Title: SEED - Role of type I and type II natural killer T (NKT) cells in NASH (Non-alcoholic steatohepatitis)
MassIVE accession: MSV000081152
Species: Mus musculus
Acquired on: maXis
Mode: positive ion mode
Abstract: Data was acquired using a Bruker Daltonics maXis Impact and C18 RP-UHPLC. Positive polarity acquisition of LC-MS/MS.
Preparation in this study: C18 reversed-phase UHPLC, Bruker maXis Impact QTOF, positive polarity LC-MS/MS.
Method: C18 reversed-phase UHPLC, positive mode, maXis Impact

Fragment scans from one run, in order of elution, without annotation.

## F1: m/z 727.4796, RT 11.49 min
87.0442;20|90.9786;8|158.9656;15|216.9220;18|226.9548;32|320.8764;6|724.8344;19|725.0060;7|725.1542;24|725.4819;14|725.8325;8|727.4772;100

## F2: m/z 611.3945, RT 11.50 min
87.0450;6|90.9790;10|158.9649;12|200.9562;15|226.9532;13|270.9784;5|310.3122;5|588.3870;7|608.3936;5|611.3936;100

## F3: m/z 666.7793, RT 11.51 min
87.0459;16|90.9784;5|117.0935;3|158.9673;12|197.1195;2|200.1245;2|203.1286;5|226.9547;38|261.1747;3|362.9321;3|399.2386;2|417.2509;3|475.2901;2|533.3488;2|646.9486;3|651.4438;4|663.4183;2|666.7776;100

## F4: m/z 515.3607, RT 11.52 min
90.9771;8|158.9666;8|172.9811;4|184.8929;6|226.9523;13|243.9428;5|469.3225;7|513.3804;5|515.3605;100

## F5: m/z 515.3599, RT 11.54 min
90.9774;11|107.9694;5|158.9665;14|226.9519;9|243.9476;5|469.3243;5|515.3593;100

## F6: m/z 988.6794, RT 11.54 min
87.0448;14|117.0933;5|203.1316;5|226.9540;13|265.2584;13|283.2653;15|309.2823;100|310.2869;27|789.5424;6|964.3362;5|964.6786;13|964.9907;6|985.3469;5|986.0288;6|986.3602;9|986.6961;14|987.0328;5|988.6780;77

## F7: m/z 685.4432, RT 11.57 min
90.9764;6|158.9666;6|175.9591;3|216.9243;10|226.9543;19|243.9483;4|283.2617;3|667.1068;5|683.4407;10|685.4435;100

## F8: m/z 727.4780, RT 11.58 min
87.0460;14|158.9634;11|203.1308;6|216.9266;14|218.9260;8|226.9535;35|227.9574;5|359.2239;4|685.3820;12|685.4420;100|686.4478;38|687.4567;11|688.4526;5|724.8212;15|725.1536;24|725.4903;27|725.8223;5|727.4789;60

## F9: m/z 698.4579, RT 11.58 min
81.0314;5|87.0474;9|90.9767;13|158.9656;14|218.9255;7|226.9538;85|309.2852;6|362.9346;9|675.4498;10|675.9614;5|698.4583;100

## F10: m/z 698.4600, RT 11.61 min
87.0455;9|90.9775;7|158.9656;30|200.1251;5|226.9545;71|362.9276;7|675.4637;5|675.9553;4|676.4639;5|696.4812;4|698.4558;100

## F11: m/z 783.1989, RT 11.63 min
87.0441;21|145.0890;6|158.9659;10|200.1221;6|203.1311;23|216.9290;9|226.9561;24|258.1627;5|261.1678;6|713.4775;6|763.5295;5|763.8415;5|779.5033;7|780.5204;10|783.1994;100

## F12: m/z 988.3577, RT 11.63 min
226.9538;7|265.2548;8|283.2658;14|309.2820;100|310.2856;26|833.5630;4|964.3348;5|964.6663;10|965.0068;7|965.3502;6|965.6725;4|985.6760;6|986.0312;6|986.3659;6|986.6980;11|988.3557;44

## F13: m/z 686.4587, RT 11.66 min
87.0461;6|158.9663;6|203.1297;4|216.9266;5|226.9542;13|243.9440;4|261.1729;4|671.1219;6|683.4481;11|683.9518;6|684.4662;7|684.9565;4|686.4601;100

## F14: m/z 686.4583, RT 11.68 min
87.0455;8|117.0907;3|158.9651;5|200.1237;5|203.1270;3|216.9255;2|218.9182;2|226.9524;6|475.2951;3|667.4574;3|670.7844;3|671.1296;4|683.4561;5|683.9601;4|684.4432;3|686.4603;100

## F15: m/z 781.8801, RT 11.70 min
81.0333;15|87.0461;100|186.1260;16|200.1252;35|203.1315;49|216.9236;28|226.9557;60|233.1772;15|261.1741;23|359.2059;13|417.2515;33|429.3065;12|475.2936;19|763.8611;14|767.8599;17|778.5070;23|779.0066;20|779.5186;42

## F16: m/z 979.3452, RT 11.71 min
226.9543;11|265.2538;8|283.2663;39|284.2685;6|309.2819;100|310.2864;20|789.5369;4|833.5681;6|955.6647;5|955.9940;10|956.3409;5|977.6986;7|979.3452;68

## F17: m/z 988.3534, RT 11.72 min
226.9550;7|265.2556;6|283.2657;7|309.2822;100|310.2881;22|964.6795;7|965.0087;9|965.3442;7|965.6719;7|985.6833;6|986.0260;5|986.3696;4|986.6627;4|988.3494;42

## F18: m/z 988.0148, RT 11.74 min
226.9530;9|283.2668;11|309.2821;100|310.2852;22|964.3345;8|964.6718;5|965.0093;7|965.3453;5|985.3624;4|985.6829;4|988.0159;50

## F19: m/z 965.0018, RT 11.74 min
95.0886;9|109.1021;5|226.9540;10|283.2667;35|284.2711;8|309.2806;100|310.2866;26|311.2901;5|420.8856;5|430.9156;5|692.8345;5|745.5240;6|941.9821;6|961.6635;7|962.6722;5|963.0159;6|963.3303;8|964.9996;68

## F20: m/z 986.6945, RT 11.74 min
111.1191;4|135.1185;4|226.9537;8|265.2559;8|283.2646;10|309.2820;100|310.2845;21|964.3436;5|964.6656;11|965.0140;8|965.3416;5

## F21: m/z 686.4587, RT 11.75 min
87.0453;14|90.9780;1|145.0878;2|158.9635;3|200.1256;2|203.1315;4|226.9548;4|229.1445;2|341.1909;2|359.2063;1|394.2475;1|417.2503;1|475.2873;2|670.7922;4|671.1205;3|671.4574;2|684.4589;2|686.4595;100

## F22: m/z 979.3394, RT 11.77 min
109.1043;5|135.1177;5|226.9545;5|265.2590;6|283.2656;26|284.2675;8|309.2817;100|310.2847;22|789.5466;6|956.3430;6|956.6725;5|977.6889;5|979.3448;57

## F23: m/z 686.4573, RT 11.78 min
87.0451;10|158.9655;3|175.1355;3|200.1250;3|203.1296;4|226.9553;4|229.1465;2|341.1935;1|417.2422;2|533.3362;2|670.7894;4|671.1305;3|671.4601;2|671.7961;2|683.4412;3|683.9492;2|684.4549;3|686.4578;100

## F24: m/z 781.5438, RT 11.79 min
87.0451;100|158.9672;21|175.1320;13|200.1208;19|203.1300;40|226.9538;49|229.1455;28|261.1752;19|417.2511;13|473.2736;13|759.5040;11|767.5305;20|767.8648;17|778.5034;12|779.0347;13|779.5166;22

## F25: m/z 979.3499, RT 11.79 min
83.0867;6|95.0882;4|97.1038;7|226.9541;10|247.2493;4|265.2532;7|283.2676;26|284.2676;5|309.2813;100|310.2857;19|955.6576;7|955.9919;5|958.3235;4|977.6837;8|979.3452;62

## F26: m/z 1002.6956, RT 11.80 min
226.9534;18|265.2556;5|309.2826;100|310.2838;18|311.2923;7|362.9286;6|430.9155;12|979.0072;12|979.3469;24|979.6770;20|980.0093;10|980.3444;6|1002.6894;43

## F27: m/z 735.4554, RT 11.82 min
87.0455;6|90.9777;5|158.9660;31|226.9536;100|227.9591;6|294.9427;7|362.9284;13|687.1310;5|698.4531;9|698.9609;7|733.4916;28|735.4571;90

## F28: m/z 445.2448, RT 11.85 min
90.9771;14|107.9677;6|158.9665;11|199.0760;8|341.1898;5|399.2381;25|400.2514;7|443.3331;15|445.2426;100

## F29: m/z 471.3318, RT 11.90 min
471.2730;5|471.3320;100

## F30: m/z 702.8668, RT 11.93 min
87.0448;8|88.0497;4|90.9786;11|158.9654;32|226.9543;100|227.9548;7|294.9382;9|362.9309;12|430.9268;5|669.4332;5|669.9296;5|699.4559;16|699.9600;7|701.1205;4

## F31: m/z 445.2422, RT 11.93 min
90.9776;9|158.9668;4|199.0758;7|226.9566;4|341.1964;7|399.2375;21|443.3339;20|445.2419;100

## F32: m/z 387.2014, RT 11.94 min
80.9509;5|184.8913;16|341.1956;22|342.2028;8|385.2586;21|387.2015;100

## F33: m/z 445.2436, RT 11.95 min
90.9773;7|107.9678;5|158.9652;7|175.0361;5|199.0776;4|226.9529;4|399.2380;23|400.2440;5|443.3053;11|443.3364;15|445.2433;100

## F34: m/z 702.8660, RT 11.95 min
87.0445;13|90.9776;6|145.0871;5|158.9664;24|203.1291;7|226.9529;100|227.9569;8|294.9448;4|362.9288;18|417.2526;6|430.9145;6|669.4339;5|690.1420;6|690.4615;6|698.9577;4|699.4695;8|699.9603;6

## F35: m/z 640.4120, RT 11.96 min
87.0446;5|200.9550;6|226.9543;8|311.2945;5|640.4130;100

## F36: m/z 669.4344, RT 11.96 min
87.0450;7|90.9762;10|158.9660;26|159.9682;5|226.9534;100|294.9435;6|362.9308;5|666.7805;12|667.1116;34|667.4462;9|667.7839;8|669.4332;81

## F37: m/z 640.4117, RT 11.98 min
87.0447;11|133.0886;10|158.9664;10|216.9236;9|226.9523;12|311.3000;7|617.4030;9|617.9128;9|640.4126;100

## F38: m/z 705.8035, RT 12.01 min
87.0455;9|158.9663;6|200.1207;3|200.9538;2|203.1278;4|226.9530;32|227.9596;2|229.1434;2|294.9384;3|341.1928;2|362.9266;5|475.2927;2|649.4158;2|670.4301;2|681.4678;2|690.1292;3|690.4750;2|705.8041;100

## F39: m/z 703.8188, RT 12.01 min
87.0454;44|90.9769;9|117.0936;5|158.9657;34|200.1233;8|203.1282;15|226.9517;100|229.1438;6|261.1708;5|294.9396;5|341.1996;6|362.9275;14|417.2429;7|423.2663;5|475.2886;6|690.1452;5|690.4730;12|701.4688;7

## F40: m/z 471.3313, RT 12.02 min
471.2260;5|471.2644;4|471.3314;100

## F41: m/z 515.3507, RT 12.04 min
107.9673;8|158.9651;14|175.9550;4|184.8950;4|226.9535;9|243.9411;5|469.3163;7|512.3666;4|513.4156;4|515.3557;100

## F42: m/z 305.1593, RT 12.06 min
212.2440;6|303.1443;7|305.1592;100

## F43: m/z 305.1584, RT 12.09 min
91.0551;8|212.2395;5|303.1390;11|305.1585;100
